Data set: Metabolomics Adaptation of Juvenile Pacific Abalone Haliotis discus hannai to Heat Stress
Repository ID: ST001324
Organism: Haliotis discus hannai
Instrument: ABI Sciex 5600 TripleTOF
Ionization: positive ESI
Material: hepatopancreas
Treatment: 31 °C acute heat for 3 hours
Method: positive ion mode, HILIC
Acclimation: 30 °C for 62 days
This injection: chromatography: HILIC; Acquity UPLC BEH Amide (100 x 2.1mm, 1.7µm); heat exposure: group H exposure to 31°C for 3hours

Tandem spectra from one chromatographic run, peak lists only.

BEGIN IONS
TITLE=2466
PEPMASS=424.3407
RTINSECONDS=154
60.0836 166
69.0715 72
83.0872 67
85.0313 999
97.1018 39
144.1056 44
422.3272 72
424.3396 823
END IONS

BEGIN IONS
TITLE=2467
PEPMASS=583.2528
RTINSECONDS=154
85.0326 157
404.1940 112
424.3338 555
446.1704 32
448.1792 999
454.3465 32
460.1821 54
541.2425 32
555.2591 54
565.2274 54
583.2459 550
END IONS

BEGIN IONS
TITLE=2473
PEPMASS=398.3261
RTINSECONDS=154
60.0825 133
85.0313 999
136.0763 34
144.1056 36
219.2103 38
237.2216 35
339.2462 45
398.3250 323
END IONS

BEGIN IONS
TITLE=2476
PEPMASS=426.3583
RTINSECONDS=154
60.0836 114
85.0313 999
367.2796 55
426.3538 722
END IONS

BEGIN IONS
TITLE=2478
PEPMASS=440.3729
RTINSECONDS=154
60.0836 52
85.0300 999
144.1107 31
369.2968 122
381.2936 65
428.3670 710
END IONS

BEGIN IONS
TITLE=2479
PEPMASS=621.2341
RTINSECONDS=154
440.3687 8
577.2410 6
621.2269 999
END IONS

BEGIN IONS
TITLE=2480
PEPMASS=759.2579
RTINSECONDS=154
197.0398 100
561.2221 49
585.2024 61
586.2056 282
621.2304 999
741.2361 731
END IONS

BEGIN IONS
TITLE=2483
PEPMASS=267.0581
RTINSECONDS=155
58.0681 133
59.0520 133
67.0565 133
69.0363 155
72.0637 133
81.0490 133
82.0642 133
83.0473 133
95.0672 155
98.9898 155
110.0643 311
111.0557 155
120.0125 155
128.0700 155
135.0191 918
137.0465 999
150.0304 155
167.0601 155
168.0624 133
169.1042 133
173.0855 133
174.0296 133
177.1056 133
178.0850 311
181.1056 133
182.1169 155
190.0894 155
191.1564 133
193.0925 155
196.0917 155
199.1517 133
203.0395 133
204.1021 133
221.0948 155
225.0742 155
250.0893 155
END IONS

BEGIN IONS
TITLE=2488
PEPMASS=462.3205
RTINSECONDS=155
60.0834 109
73.0512 109
85.0286 212
93.0691 73
95.0918 73
105.0714 73
109.1052 73
119.0860 146
131.0836 73
133.1041 109
144.1053 146
147.0691 73
149.1367 109
157.1018 36
161.1397 36
163.1510 36
167.0801 36
169.0987 73
171.1185 36
173.1428 36
175.1400 36
184.0735 36
187.1097 36
203.0555 36
207.0276 73
211.1034 36
215.1736 73
216.0692 73
217.1902 36
227.1683 73
232.1193 833
259.2044 73
341.0156 421
429.0848 109
446.3210 999
462.3149 557
END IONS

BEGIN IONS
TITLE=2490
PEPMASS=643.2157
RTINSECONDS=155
184.0735 162
191.1254 32
361.2604 32
386.2232 32
396.2180 32
399.1632 32
413.0644 32
414.2620 32
441.2057 32
448.1843 32
495.2819 32
496.1830 32
499.3213 65
509.2393 32
513.3001 65
527.3170 97
539.1675 32
551.3542 65
567.1758 32
571.2156 32
576.3185 32
583.2448 130
584.2396 32
594.2444 65
594.3677 251
598.1869 65
598.3896 32
599.2184 32
608.3688 97
615.1533 32
625.1195 32
625.2425 32
625.3901 32
626.1037 32
626.3780 162
643.2092 999
END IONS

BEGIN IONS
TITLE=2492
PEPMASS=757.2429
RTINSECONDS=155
141.0549 9
169.0512 9
181.1227 9
184.0716 111
197.0394 78
286.1746 9
381.0652 18
496.3364 9
512.1165 9
513.1122 27
519.1108 9
561.2177 35
567.2494 8
569.2056 9
574.2087 8
575.0643 8
578.2025 8
586.2283 8
589.1683 9
601.1910 9
602.2079 9
603.2256 9
604.2166 9
608.4207 9
631.2020 35
633.1594 9
634.1817 18
652.4514 73
653.3275 9
697.2777 9
713.2161 9
721.4321 9
739.2847 18
739.4032 9
754.8979 9
757.2357 999
END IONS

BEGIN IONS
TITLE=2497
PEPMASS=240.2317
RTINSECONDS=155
45.0354 333
57.0691 666
58.0692 666
60.0464 333
67.0450 333
68.0486 285
70.0688 285
73.0296 285
74.0225 285
81.0730 333
95.0891 333
96.0851 333
102.0569 999
111.0394 333
112.0412 333
113.1103 333
115.0509 666
120.0310 333
121.0616 333
122.0703 333
124.0860 333
136.0613 333
137.0646 333
143.0697 333
147.0777 666
155.0653 333
157.0595 666
158.1073 285
159.0984 285
191.0030 999
195.1542 999
205.1353 333
207.0336 999
222.1052 333
223.0696 333
225.0510 333
END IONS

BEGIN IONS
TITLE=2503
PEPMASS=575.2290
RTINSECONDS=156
157.0507 12
164.0119 12
281.1406 12
283.0973 12
297.0616 12
331.0417 24
376.2225 12
379.1747 10
382.2429 10
386.7094 10
386.9968 10
387.2595 35
388.1339 10
388.2473 10
390.2324 10
392.1863 10
393.0022 10
395.2731 10
397.0743 12
406.9412 10
407.2133 10
408.2661 10
413.0959 10
424.3677 10
428.9859 10
445.1728 12
487.1624 10
493.3823 10
505.1631 10
510.2514 10
528.1660 12
528.4147 12
557.1902 12
573.3301 12
573.4445 12
575.2261 999
END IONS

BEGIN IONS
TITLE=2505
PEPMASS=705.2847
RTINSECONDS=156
141.0532 8
196.0563 8
197.0374 52
198.0447 8
404.2074 8
448.1754 76
507.2213 21
509.2520 17
531.2288 21
532.2365 103
534.2484 12
541.2349 8
549.2478 12
550.2560 12
552.2653 8
565.2263 8
579.2573 17
583.2584 44
687.2654 111
705.2823 999
END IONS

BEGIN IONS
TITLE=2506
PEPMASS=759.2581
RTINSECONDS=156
141.0532 33
197.0433 111
429.0790 44
430.0838 33
504.0930 33
532.2365 96
542.2064 44
561.2078 190
563.2236 33
585.1978 44
586.2079 419
587.2052 44
588.2102 92
603.2015 33
687.2764 78
705.2785 444
741.2385 999
END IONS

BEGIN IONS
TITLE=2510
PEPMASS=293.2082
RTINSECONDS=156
46.0672 333
55.0584 333
69.0726 666
83.0602 666
84.0467 333
93.0732 333
97.0587 333
98.9800 333
101.0600 333
107.0890 333
110.0614 333
111.0513 333
125.0616 333
126.0757 999
127.0337 333
128.0176 333
131.0724 333
143.0311 333
144.0312 333
145.0956 333
147.1118 333
149.0801 333
151.0909 333
152.0857 333
157.0472 333
159.0452 333
161.0399 666
169.1006 666
170.0998 666
173.0818 333
189.0697 333
212.1092 666
215.1366 333
229.0594 333
251.1661 333
257.1408 333
END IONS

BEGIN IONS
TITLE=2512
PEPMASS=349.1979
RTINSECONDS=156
59.0650 666
72.0911 333
98.9828 333
109.1037 999
110.0746 666
113.0415 333
114.0718 333
125.1025 666
131.0869 666
136.0695 333
143.0328 333
145.0702 666
146.0468 333
156.1117 333
170.0870 333
187.9334 285
188.1473 285
189.1277 285
190.1243 285
193.1063 285
195.0561 333
196.1233 333
199.1101 285
200.2042 285
200.9047 285
202.1155 285
205.0972 285
207.0195 285
208.0641 285
209.1602 333
221.1492 333
276.0673 333
278.2148 333
280.0884 333
322.2520 333
332.1575 333
END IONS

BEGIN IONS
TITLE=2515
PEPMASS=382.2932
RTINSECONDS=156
46.0682 299
67.0565 299
85.0286 999
86.0997 448
93.0732 149
97.0712 149
109.1037 299
112.0799 299
113.0281 149
115.0419 149
136.0597 299
137.0466 597
143.0396 448
144.0801 149
147.1203 149
154.0834 448
156.0626 149
161.0488 448
167.0820 149
168.0606 149
182.0809 299
183.1653 149
190.1127 149
198.1456 299
201.0880 299
210.1551 299
211.1566 747
216.1250 149
217.1240 149
221.1889 149
227.1811 299
228.1225 149
238.0725 149
338.2214 299
355.2495 299
372.3025 597
END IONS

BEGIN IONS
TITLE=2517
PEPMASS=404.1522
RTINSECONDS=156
60.0856 32
85.0312 874
144.1020 41
159.0293 82
341.2726 166
400.3406 999
END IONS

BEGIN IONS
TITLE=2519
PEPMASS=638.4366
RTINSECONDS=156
184.0755 280
241.1810 44
497.4172 91
622.2315 999
END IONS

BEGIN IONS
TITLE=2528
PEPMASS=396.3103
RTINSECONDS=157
60.0813 115
69.0761 35
81.0718 35
85.0312 999
97.1044 35
133.1058 35
396.3048 350
END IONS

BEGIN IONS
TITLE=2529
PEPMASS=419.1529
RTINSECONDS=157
57.0701 42
71.0900 85
85.0312 169
105.0729 42
149.0235 212
157.0490 85
169.0823 42
236.9550 36
239.1253 36
245.2198 36
247.2043 36
248.2394 36
252.1916 36
255.1594 36
257.9820 36
258.0948 85
268.1122 36
270.0762 36
275.1225 42
278.0344 36
293.1823 36
299.0583 36
300.0920 42
301.0860 36
304.1883 36
306.2210 36
332.1217 127
337.2323 42
339.2404 36
365.0015 36
371.1781 36
389.1396 127
396.1649 42
396.3132 127
401.1310 42
419.1530 999
END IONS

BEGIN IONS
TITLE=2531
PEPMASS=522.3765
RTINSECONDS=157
112.0442 26
169.0988 26
184.0736 51
200.1107 26
232.1130 77
236.1489 51
299.2382 22
303.1989 22
311.2109 22
316.0962 22
321.1354 22
336.2215 22
337.2220 22
340.3102 22
341.2389 22
348.1106 22
354.1935 26
355.0853 22
366.1514 22
370.9263 26
375.2311 22
379.9989 22
382.2375 22
394.1397 22
401.2267 22
406.2216 22
434.0214 22
436.1288 22
443.2537 22
449.1638 22
451.1882 22
460.1632 26
460.3019 51
504.2036 26
504.3267 26
522.3690 999
END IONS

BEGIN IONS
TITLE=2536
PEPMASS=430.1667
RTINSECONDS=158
46.0682 99
59.0650 99
67.0565 99
85.0286 199
86.0971 149
93.0800 99
95.0918 199
103.0417 99
119.0876 99
183.0417 50
184.9249 50
185.9276 50
187.0444 50
195.1111 50
209.1317 50
210.1511 50
211.1647 99
216.1746 50
223.1515 99
228.1692 99
241.1526 199
258.1784 99
259.1095 99
313.1227 99
321.2009 99
332.1908 99
337.2169 99
350.2007 149
355.2362 99
357.2865 99
367.2359 199
368.2599 99
385.2739 99
412.2510 99
422.3237 999
430.1627 973
END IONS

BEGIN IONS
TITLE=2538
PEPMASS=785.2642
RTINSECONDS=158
97.0352 139
105.0714 139
122.0998 139
184.0659 139
185.0816 278
203.1817 278
214.1484 119
217.1488 119
252.9889 999
254.9843 278
267.0502 139
285.0395 139
359.2521 139
361.2739 417
435.1756 139
435.3896 556
585.2354 119
586.2149 119
598.3486 119
600.2200 119
601.8737 119
621.1663 139
639.2631 119
643.4269 119
644.5145 278
649.1750 119
651.2102 119
655.2687 119
660.3469 119
664.4410 139
725.2609 139
748.8102 139
749.2025 139
750.4415 139
767.2805 278
767.4284 139
END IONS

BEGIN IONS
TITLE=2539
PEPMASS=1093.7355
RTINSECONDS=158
159.0329 428
174.9987 428
337.0878 428
355.0138 428
360.2463 428
361.2632 428
401.9054 428
423.0402 428
476.3153 428
493.8633 428
503.9291 428
507.1930 428
560.0833 428
567.2764 428
706.2494 500
731.4692 428
735.3243 428
749.1755 428
753.0923 428
764.5504 428
767.3155 428
774.2756 428
774.6549 428
785.2235 500
785.3613 500
785.5149 999
831.7926 428
832.1331 428
857.4967 428
870.4996 428
895.6883 428
939.9779 428
966.4818 428
984.3705 428
988.3557 428
989.0804 428
END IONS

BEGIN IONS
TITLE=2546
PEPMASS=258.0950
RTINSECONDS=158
105.0729 999
114.0928 66
122.0983 94
137.0482 106
END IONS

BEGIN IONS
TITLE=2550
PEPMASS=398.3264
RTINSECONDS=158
60.0824 72
85.0312 999
144.1071 33
339.2611 38
386.3144 62
398.3243 430
END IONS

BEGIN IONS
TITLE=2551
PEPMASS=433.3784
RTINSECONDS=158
398.3243 5
433.3775 999
END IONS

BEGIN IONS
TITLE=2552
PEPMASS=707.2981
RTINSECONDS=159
433.3746 999
509.2458 38
534.2551 280
689.2822 85
707.2880 353
END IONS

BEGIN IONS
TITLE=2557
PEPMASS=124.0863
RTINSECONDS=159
42.0363 999
103.0530 32
105.0742 36
END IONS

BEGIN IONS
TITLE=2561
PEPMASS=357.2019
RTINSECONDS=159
60.0486 60
85.0285 45
103.0573 45
105.0728 999
122.0982 524
126.0551 207
138.0601 86
144.0665 101
168.0678 45
186.0731 117
204.0860 103
258.1398 45
END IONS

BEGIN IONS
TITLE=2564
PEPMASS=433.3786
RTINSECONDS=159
433.3743 999
END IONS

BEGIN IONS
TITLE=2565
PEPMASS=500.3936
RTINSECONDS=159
433.3772 987
500.3893 999
END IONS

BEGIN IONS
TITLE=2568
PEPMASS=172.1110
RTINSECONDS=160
55.0323 249
65.0170 30
67.0335 67
81.0717 42
82.0425 295
92.0255 111
94.0423 409
110.0377 672
119.0385 999
120.0217 56
127.0352 61
137.0498 852
157.0858 41
172.1143 80
END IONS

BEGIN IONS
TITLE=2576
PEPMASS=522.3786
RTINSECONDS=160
60.0464 285
85.0350 333
133.0894 333
137.0465 666
179.0727 285
184.0734 333
193.1608 285
217.1901 333
236.1465 333
239.1490 333
376.1542 333
383.2242 285
385.0502 285
386.1568 333
386.9884 285
387.1543 285
388.1669 285
388.2943 285
390.1462 285
395.1053 285
400.9901 285
404.9365 285
405.0609 285
406.2241 285
417.2015 285
419.3167 285
420.2323 285
421.1488 285
431.2297 285
435.2398 285
438.3147 999
450.3167 285
477.3245 285
480.5320 285
504.2600 666
520.7576 333
END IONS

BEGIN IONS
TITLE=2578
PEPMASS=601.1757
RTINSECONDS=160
184.0734 999
558.3881 55
576.3959 318
601.1702 185
END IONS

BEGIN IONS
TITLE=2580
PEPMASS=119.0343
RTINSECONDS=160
40.0247 148
41.0428 148
42.0445 127
43.0629 148
45.0005 127
50.0160 127
51.0278 297
53.9979 127
58.0691 445
59.0542 840
63.0091 127
65.0170 999
67.0358 148
77.0166 297
81.9408 148
83.9384 148
86.0697 127
91.0574 297
92.0268 593
103.0416 127
119.0354 593
END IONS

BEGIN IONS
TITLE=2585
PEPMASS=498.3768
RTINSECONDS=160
60.0834 30
85.0312 850
144.1053 40
210.1510 30
211.2075 50
313.2319 116
371.2970 30
372.3050 379
435.3337 49
453.3367 479
498.3702 999
END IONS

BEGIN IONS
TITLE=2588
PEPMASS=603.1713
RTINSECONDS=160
184.0735 999
558.3915 31
576.3825 210
603.1634 68
END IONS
